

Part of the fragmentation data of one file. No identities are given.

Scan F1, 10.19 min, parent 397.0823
strong (>30%): 113.0221 156.0778
